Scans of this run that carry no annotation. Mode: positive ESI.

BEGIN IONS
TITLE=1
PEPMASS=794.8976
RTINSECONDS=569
793.3740 17
786.8853 23
779.3973 7
666.3126 4
501.2354 7
407.2287 29
404.1823 10
390.2022 45
362.2069 20
277.1181 100
249.1228 71
152.0697 8
131.1173 17
86.0960 67
END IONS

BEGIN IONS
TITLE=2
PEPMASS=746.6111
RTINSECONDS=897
746.6113 27
460.3991 10
184.0728 100
END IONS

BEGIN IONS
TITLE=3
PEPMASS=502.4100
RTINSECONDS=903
502.4082 51
361.2726 29
236.1486 100
104.1066 6
81.0701 4
END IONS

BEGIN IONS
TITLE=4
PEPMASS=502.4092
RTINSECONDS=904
502.4070 50
361.2727 22
236.1488 100
104.1064 5
81.0694 4
END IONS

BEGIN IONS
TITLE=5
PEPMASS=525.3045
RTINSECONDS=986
516.2985 34
515.2902 24
270.0725 30
264.2678 88
262.2520 48
252.0627 100
150.0306 26
126.0308 69
95.0851 5
END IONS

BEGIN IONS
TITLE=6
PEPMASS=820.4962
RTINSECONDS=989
820.4946 25
617.4774 12
351.2178 4
341.3046 4
277.1794 30
184.0726 100
END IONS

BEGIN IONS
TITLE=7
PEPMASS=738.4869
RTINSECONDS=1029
738.4905 15
736.6074 9
553.4822 19
269.2104 4
236.1493 5
184.0732 100
97.1000 4
95.0857 5
END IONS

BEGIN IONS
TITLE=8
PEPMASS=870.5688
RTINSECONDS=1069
870.5695 100
533.2521 3
184.0725 53
132.1009 26
104.1062 72
END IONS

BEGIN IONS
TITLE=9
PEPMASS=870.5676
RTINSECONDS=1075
870.5709 100
533.2564 3
184.0728 31
132.1016 25
104.1065 67
END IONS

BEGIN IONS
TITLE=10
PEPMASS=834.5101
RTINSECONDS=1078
834.5118 21
832.5768 6
802.4857 5
649.5024 5
617.4767 7
341.3037 3
277.1796 52
249.1849 11
184.0728 100
137.0590 13
86.0956 4
END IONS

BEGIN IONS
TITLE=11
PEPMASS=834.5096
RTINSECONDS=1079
834.5104 29
832.5758 6
802.4851 6
649.5032 8
617.4758 8
341.3044 4
277.1791 64
249.1844 13
184.0726 100
137.0591 13
END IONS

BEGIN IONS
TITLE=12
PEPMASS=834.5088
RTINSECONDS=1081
834.5098 42
832.5773 7
802.4839 11
649.5026 10
617.4761 13
341.3037 5
277.1790 95
249.1843 19
231.1739 10
203.1790 4
184.0725 100
137.0589 20
111.0435 4
104.1054 3
END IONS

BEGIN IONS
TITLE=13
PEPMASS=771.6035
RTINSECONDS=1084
769.5906 10
185.0760 11
184.0726 100
124.9992 4
86.0958 4
END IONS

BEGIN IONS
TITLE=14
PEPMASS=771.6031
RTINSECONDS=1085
769.5892 10
185.0758 11
184.0725 100
124.9992 4
86.0958 4
END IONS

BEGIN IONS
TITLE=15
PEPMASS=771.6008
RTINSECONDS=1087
769.5889 10
185.0759 11
184.0725 100
124.9990 4
86.0956 4
END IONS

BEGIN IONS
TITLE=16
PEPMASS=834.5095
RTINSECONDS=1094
834.5107 40
832.5799 9
802.4843 9
649.5039 10
617.4777 13
341.3052 5
277.1795 86
249.1846 16
203.1796 3
184.0731 100
137.0592 19
111.0440 3
104.1063 4
86.0958 3
END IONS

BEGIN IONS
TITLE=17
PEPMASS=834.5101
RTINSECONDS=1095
834.5128 34
832.5837 8
802.4851 9
649.5037 8
617.4769 9
341.3034 4
277.1792 76
249.1849 17
184.0728 100
137.0593 19
104.1065 3
86.0959 4
END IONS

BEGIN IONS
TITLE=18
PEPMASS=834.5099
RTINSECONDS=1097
834.5112 28
832.5796 7
802.4837 7
649.5028 8
617.4770 7
277.1797 67
249.1851 12
184.0728 100
137.0591 16
104.1066 5
86.0961 4
END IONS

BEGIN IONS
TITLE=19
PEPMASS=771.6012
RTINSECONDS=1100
769.5907 10
185.0760 11
184.0727 100
124.9992 4
86.0957 5
END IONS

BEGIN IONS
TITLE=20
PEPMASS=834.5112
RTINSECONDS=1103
834.5112 17
832.5829 7
649.5021 4
617.4769 3
277.1797 34
184.0727 100
104.1065 5
END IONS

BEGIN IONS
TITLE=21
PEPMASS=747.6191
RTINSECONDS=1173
460.3996 15
185.0763 8
184.0729 100
86.0959 4
END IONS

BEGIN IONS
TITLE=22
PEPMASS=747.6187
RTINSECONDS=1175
460.3989 16
184.0726 100
124.9992 3
86.0960 4
END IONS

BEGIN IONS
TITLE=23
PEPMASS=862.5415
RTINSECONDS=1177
862.5399 54
830.5140 10
677.5306 11
645.5062 11
305.2099 100
277.2151 17
184.0726 55
104.1062 5
END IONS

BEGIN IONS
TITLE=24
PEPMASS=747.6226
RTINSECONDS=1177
460.3987 14
184.0726 100
124.9989 3
86.0958 3
END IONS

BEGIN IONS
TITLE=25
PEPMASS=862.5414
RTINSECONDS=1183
862.5426 56
830.5193 13
677.5338 15
645.5097 13
305.2106 100
184.0725 63
104.1059 7
86.0957 3
END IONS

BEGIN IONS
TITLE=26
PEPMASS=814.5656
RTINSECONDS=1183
814.5699 10
812.6103 11
184.0727 100
86.0959 5
END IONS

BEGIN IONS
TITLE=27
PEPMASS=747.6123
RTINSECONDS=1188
460.3994 10
184.0728 100
124.9991 3
86.0959 3
END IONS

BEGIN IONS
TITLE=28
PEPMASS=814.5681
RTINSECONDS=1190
814.5696 12
812.6115 11
184.0728 100
86.0960 7
END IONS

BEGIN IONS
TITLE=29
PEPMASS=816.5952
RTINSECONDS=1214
816.5959 100
814.5781 18
798.5883 12
184.0731 39
132.1016 34
104.1066 90
END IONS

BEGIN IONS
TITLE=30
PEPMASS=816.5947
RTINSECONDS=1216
816.5962 100
814.5798 17
798.5874 12
184.0730 41
132.1018 34
104.1066 90
END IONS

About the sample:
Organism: Orbicella faveolata
Instrument: impact II
Preparation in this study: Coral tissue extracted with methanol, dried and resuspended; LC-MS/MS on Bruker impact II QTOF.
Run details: material: coral tissue extract; time: Fall
Study: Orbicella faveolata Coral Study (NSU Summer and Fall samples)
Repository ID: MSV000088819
